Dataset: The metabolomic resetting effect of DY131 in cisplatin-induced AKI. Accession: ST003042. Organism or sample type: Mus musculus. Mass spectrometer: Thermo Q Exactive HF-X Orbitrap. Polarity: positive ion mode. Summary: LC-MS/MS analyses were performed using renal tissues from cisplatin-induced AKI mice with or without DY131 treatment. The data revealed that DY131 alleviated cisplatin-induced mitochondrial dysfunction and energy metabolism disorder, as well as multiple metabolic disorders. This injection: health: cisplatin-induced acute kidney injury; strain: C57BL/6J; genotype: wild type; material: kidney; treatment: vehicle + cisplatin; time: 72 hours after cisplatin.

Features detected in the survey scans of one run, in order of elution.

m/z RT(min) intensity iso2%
232.1 6.86 8.9e4 -
359.1 6.86 5.1e4 -
286.1 6.87 3.6e5 -
175.1 6.87 2.8e5 -
231.1 6.87 2.0e5 -
107.1 6.87 1.2e5 -
157.1 6.87 1.1e5 -
137.1 6.87 9.7e4 -
153.1 6.87 9.3e4 -
251.1 6.89 2.5e5 -
212.1 6.89 1.5e5 -
113.1 6.89 1.3e5 -
91.1 6.89 1.2e5 -
275.1 6.89 1.0e5 -
140.1 6.89 7.7e4 -
139.1 6.89 5.0e4 -
453.1 6.90 1.7e5 -
164.1 6.90 1.5e5 -
126.1 6.90 9.7e4 -
320.1 6.90 7.7e4 -
142.1 6.90 2.8e4 -
574.1 6.92 3.6e5 -
348.2 6.92 2.0e5 -
269.0 6.94 6.3e4 -
369.2 6.94 5.4e4 -
420.0 6.95 1.9e5 -
241.0 6.95 1.1e5 -
243.1 6.95 7.9e4 -
246.1 6.95 5.8e4 -
404.1 6.97 2.5e5 -
361.1 6.97 8.5e4 -
240.1 6.98 2.1e5 -
214.0 6.98 1.9e5 -
141.1 6.98 1.5e5 -
203.1 6.98 1.3e5 -
89.1 6.98 1.2e5 -
256.1 7.00 2.4e5 -
378.2 7.01 4.0e5 -
365.1 7.01 3.3e5 -
192.0 7.01 1.9e5 -
381.1 7.01 1.3e5 -
312.1 7.01 1.1e5 -
357.2 7.01 8.7e4 -
101.1 7.03 1.6e5 -
109.1 7.03 1.1e5 -
115.1 7.03 4.0e4 -
194.1 7.04 7.8e4 -
233.1 7.07 1.3e5 -
152.1 7.07 7.8e4 -
343.2 7.07 6.7e4 -
139.1 7.07 6.0e4 -
236.1 7.07 4.6e4 -
74.1 7.07 3.2e4 -
358.1 7.09 1.1e5 -
237.2 7.09 7.8e4 -
256.3 7.09 5.8e4 -
201.1 7.09 4.3e4 -
302.1 7.10 2.3e5 -
285.0 7.10 2.0e5 -
271.2 7.10 1.2e5 -
95.1 7.10 1.2e5 -
248.1 7.10 6.9e4 -
324.1 7.10 5.5e4 -
281.1 7.10 4.6e4 -
159.1 7.10 4.3e4 -
283.1 7.10 4.3e4 -
83.1 7.12 2.7e5 -
88.0 7.12 2.0e5 -
361.1 7.12 8.3e4 -
260.1 7.12 6.2e4 -
93.0 7.12 6.0e4 -
190.1 7.12 5.5e4 -
274.1 7.12 4.6e4 -
225.2 7.14 1.9e5 -
303.1 7.14 1.8e5 -
348.1 7.14 1.3e5 -
288.2 7.14 1.0e5 -
108.1 7.14 8.6e4 -
194.1 7.14 7.5e4 -
275.1 7.15 2.9e5 -
320.1 7.15 2.7e5 -
292.1 7.15 1.9e5 -
263.1 7.15 1.3e5 -
295.2 7.15 1.2e5 -
105.1 7.15 3.7e4 -
319.1 7.15 3.0e4 -
236.1 7.17 8.9e4 -
340.1 7.17 3.1e4 -
185.1 7.18 2.3e5 -
172.1 7.18 1.8e5 -
85.0 7.18 1.4e5 -
233.1 7.18 1.3e5 -
189.1 7.18 1.1e5 -
299.2 7.18 9.0e4 -
375.1 7.20 1.0e5 -
249.1 7.21 1.9e5 -
492.0 7.21 1.1e5 -
284.2 7.21 8.3e4 -
151.1 7.21 2.4e4 -
197.1 7.21 2.0e4 -
266.1 7.23 8.8e4 -
291.1 7.23 3.0e4 -
408.1 7.24 6.5e4 -
213.1 7.26 3.5e5 -
338.1 7.26 1.3e5 -
191.1 7.26 7.3e4 -
209.2 7.26 5.6e4 -
155.5 7.26 2.6e4 -
314.1 7.27 2.8e5 -
285.1 7.27 2.1e5 -
544.1 7.27 3.6e4 -
298.1 7.29 3.4e5 -
286.1 7.29 1.1e5 -
428.0 7.29 9.4e4 -
310.2 7.29 7.3e4 -
300.0 7.29 7.1e4 -
235.1 7.29 5.0e4 -
236.1 7.29 4.1e4 -
419.3 7.29 2.9e4 -
340.2 7.29 2.5e4 -
566.1 7.29 2.3e4 -
215.1 7.29 1.9e4 -
83.1 7.31 2.8e5 -
342.2 7.31 3.6e4 -
251.1 7.31 3.4e4 -
584.2 7.31 1.9e4 -
276.1 7.32 1.8e5 -
451.1 7.32 4.9e4 -
260.1 7.32 4.5e4 -
332.1 7.32 3.6e4 -
397.1 7.32 3.3e4 -
309.1 7.34 1.2e5 -
177.0 7.34 7.2e4 -
331.1 7.34 5.4e4 -
274.1 7.34 4.0e4 -
210.1 7.34 3.1e4 -
217.1 7.34 2.4e4 -
323.1 7.34 2.1e4 -
190.1 7.35 6.0e4 -
391.1 7.35 3.8e4 -
305.1 7.35 3.7e4 -
345.1 7.35 2.7e4 -
181.2 7.35 2.7e4 -
179.1 7.35 2.2e4 -
363.1 7.37 1.0e5 -
166.1 7.37 7.8e4 -
360.1 7.37 7.7e4 -
232.1 7.37 6.3e4 -
299.2 7.37 5.2e4 -
131.1 7.37 4.1e4 -
318.1 7.37 4.1e4 -
355.1 7.37 3.4e4 -
221.1 7.37 3.1e4 -
115.1 7.37 3.0e4 -
167.1 7.37 2.8e4 -
385.1 7.37 2.0e4 -
347.2 7.39 3.7e5 -
188.1 7.39 2.7e5 -
87.1 7.39 2.4e5 -
142.0 7.39 1.5e5 -
284.2 7.39 7.1e4 -
159.1 7.39 5.3e4 -
287.1 7.39 3.7e4 -
244.1 7.39 3.6e4 -
295.1 7.39 3.3e4 -
575.1 7.40 1.2e5 -
403.2 7.40 1.0e5 -
303.1 7.40 5.2e4 -
604.0 7.40 4.3e4 -
379.1 7.40 2.2e4 -
582.1 7.42 1.9e5 -
508.1 7.42 1.2e5 -
191.1 7.42 6.4e4 -
268.1 7.42 1.9e4 -
275.1 7.43 3.9e5 -
365.2 7.43 1.3e5 -
238.1 7.43 9.9e4 -
810.1 7.43 6.4e4 -
236.1 7.43 5.0e4 -
119.1 7.43 2.0e4 -
500.1 7.45 2.2e5 -
285.1 7.46 2.5e5 -
289.2 7.46 2.1e5 -
389.2 7.46 9.5e4 -
530.1 7.46 8.6e4 -
358.1 7.46 6.0e4 -
177.1 7.46 3.1e4 -
81.0 7.46 2.1e4 -
377.2 7.46 1.7e4 -
310.2 7.48 3.5e5 -
473.1 7.48 1.0e5 -
338.1 7.48 8.1e4 -
467.0 7.48 8.1e4 -
238.2 7.48 3.4e4 -
179.1 7.48 2.2e4 -
600.8 7.48 2.1e4 -
324.1 7.48 1.6e4 -
264.0 7.50 3.4e5 -
370.0 7.50 2.5e5 -
143.1 7.50 2.3e5 -
